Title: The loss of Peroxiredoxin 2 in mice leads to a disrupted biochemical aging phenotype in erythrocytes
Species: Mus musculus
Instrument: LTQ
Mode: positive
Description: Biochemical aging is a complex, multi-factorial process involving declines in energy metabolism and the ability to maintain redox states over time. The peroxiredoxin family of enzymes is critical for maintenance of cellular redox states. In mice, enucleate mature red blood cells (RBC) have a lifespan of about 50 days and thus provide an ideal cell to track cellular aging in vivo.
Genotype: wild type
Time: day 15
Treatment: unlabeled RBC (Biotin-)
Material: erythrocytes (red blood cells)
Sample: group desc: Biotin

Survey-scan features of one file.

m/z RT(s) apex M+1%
292.4 364 1.8e4 -
137.2 364 1.8e4 -
220.1 364 1.6e4 -
316.3 364 1.6e4 -
724.4 364 1.6e4 -
290.1 364 1.5e4 -
458.3 364 1.3e4 -
829.9 364 8.3e4 -
130.2 364 5.7e4 -
129.1 364 4.7e4 -
416.1 364 3.7e4 -
481.4 364 2.2e4 -
674.1 364 2.1e4 -
370.4 364 1.6e4 -
626.5 364 1.4e4 -
902.8 364 1.2e4 -
704.8 364 1.2e4 -
407.5 365 7.5e4 -
586.0 365 3.5e4 58
545.9 365 2.6e4 -
529.5 365 2.5e4 -
170.1 365 2.3e4 -
352.3 365 2.1e4 -
983.7 365 1.8e4 -
478.1 365 1.8e4 -
327.1 365 1.6e4 -
660.4 365 1.4e4 -
777.1 365 1.3e4 -
894.0 365 1.2e4 -
571.3 365 1.2e4 -
853.7 365 4.5e4 -
160.3 365 2.9e4 -
662.1 365 2.9e4 -
406.3 365 2.6e4 -
483.1 365 1.8e4 -
675.7 365 1.7e4 -
214.3 365 1.5e4 -
625.7 365 1.2e4 -
390.5 365 4.9e4 -
437.3 365 4.4e4 37
847.9 365 3.6e4 -
331.7 365 3.4e4 -
389.4 365 3.3e4 -
845.2 365 3.0e4 -
290.4 365 2.9e4 -
547.4 365 2.7e4 -
508.2 365 2.7e4 -
889.6 365 2.5e4 -
304.2 365 2.4e4 -
283.0 365 2.1e4 -
369.3 365 1.6e4 -
265.1 365 1.6e4 -
591.3 365 1.3e4 -
912.2 365 1.2e4 -
464.2 365 1.2e4 -
570.4 365 1.2e4 -
348.1 365 1.1e4 -
330.7 366 7.9e4 -
326.7 366 7.3e4 -
519.1 366 3.6e4 -
896.0 366 3.5e4 -
509.4 366 3.0e4 -
470.3 366 2.9e4 -
459.4 366 2.8e4 -
851.8 366 2.7e4 -
530.4 366 2.7e4 -
430.6 366 2.6e4 -
923.4 366 2.5e4 -
237.1 366 2.5e4 -
664.2 366 2.2e4 -
563.5 366 1.8e4 -
649.1 366 1.8e4 -
521.3 366 1.7e4 -
158.2 366 1.7e4 -
688.6 366 1.7e4 -
463.7 366 1.6e4 -
645.3 366 1.6e4 -
468.0 366 7.1e4 33
838.0 366 3.7e4 -
852.5 366 3.2e4 -
861.1 366 3.1e4 40
490.1 366 3.0e4 -
334.6 366 2.8e4 -
858.9 366 2.4e4 -
311.3 366 2.3e4 -
510.3 366 2.0e4 -
452.6 366 1.9e4 -
289.2 366 1.6e4 -
868.0 366 1.6e4 -
755.5 366 1.5e4 -
277.4 366 1.5e4 -
557.8 366 1.5e4 -
492.3 366 1.1e4 -
375.3 367 8.0e4 33
839.5 367 8.0e4 -
820.7 367 8.0e4 60
823.4 367 7.9e4 -
739.3 367 7.7e4 -
822.3 367 6.7e4 -
427.2 367 6.7e4 -
843.6 367 6.5e4 -
447.3 367 5.8e4 46
791.9 367 5.5e4 -
449.3 367 5.3e4 44
842.2 367 5.3e4 -
104.2 367 5.2e4 -
586.3 367 5.2e4 -
329.8 367 4.7e4 -
730.5 367 4.6e4 66
838.5 367 4.4e4 -
849.5 367 4.3e4 -
647.1 367 4.1e4 -
220.8 367 3.8e4 -
691.4 367 3.5e4 -
798.6 367 3.4e4 81
343.3 367 3.4e4 -
321.2 367 3.3e4 -
525.0 367 3.2e4 -
218.2 367 3.1e4 -
261.2 367 3.1e4 -
504.4 367 3.1e4 -
475.3 367 3.0e4 -
507.5 367 2.6e4 -
318.2 367 2.6e4 -
782.6 367 2.3e4 -
258.2 367 2.3e4 -
444.3 367 2.2e4 -
346.2 367 2.2e4 -
850.9 367 1.8e4 -
726.3 367 1.8e4 -
465.7 367 1.8e4 -
337.2 367 1.7e4 -
132.3 367 1.7e4 -
880.8 367 1.6e4 -
342.7 367 1.4e4 -
678.5 367 1.3e4 -
118.3 367 1.3e4 -
738.3 367 8.4e4 -
646.6 367 5.2e4 -
505.3 367 5.0e4 -
896.6 367 3.7e4 -
847.0 367 3.1e4 -
662.6 367 2.6e4 -
703.6 367 2.5e4 -
663.8 367 2.1e4 -
363.2 367 1.7e4 -
537.5 367 1.7e4 -
253.3 367 1.7e4 -
236.1 367 1.6e4 -
871.3 367 1.4e4 -
681.6 367 6.2e4 46
841.4 367 5.7e4 -
428.1 367 5.2e4 -
393.2 367 4.6e4 -
774.3 367 4.4e4 61
800.6 367 4.2e4 -
317.2 367 4.0e4 -
323.4 367 3.9e4 -
399.3 367 3.8e4 -
405.3 367 3.6e4 -
854.5 367 3.6e4 -
845.9 367 3.4e4 -
387.4 367 3.3e4 -
382.3 367 3.1e4 -
367.3 367 3.0e4 -
415.4 367 2.7e4 -
573.5 367 2.5e4 -
379.4 367 2.2e4 -
451.2 367 1.8e4 -
293.3 367 1.6e4 -
926.9 367 1.6e4 -
856.5 367 1.5e4 -
460.4 367 1.4e4 -
627.6 367 1.4e4 -
925.0 367 1.2e4 -
634.4 367 1.2e4 -
904.4 367 1.2e4 -
649.5 367 1.2e4 -
218.8 368 3.9e4 -
525.5 368 3.6e4 -
659.7 368 3.1e4 -
710.9 368 2.4e4 -
894.4 368 2.3e4 -
291.3 368 2.2e4 -
858.3 368 2.1e4 -
482.2 368 2.0e4 -
670.3 368 1.5e4 -
658.3 368 1.4e4 -
526.3 368 6.3e4 -
527.4 368 3.9e4 -
898.6 368 3.6e4 89
308.1 368 2.8e4 -
853.3 368 2.8e4 -
340.4 368 2.3e4 -
921.5 368 2.2e4 -
216.2 368 1.5e4 -
693.6 368 1.4e4 -
746.5 369 4.5e4 -
332.7 369 3.7e4 -
849.2 369 3.6e4 -
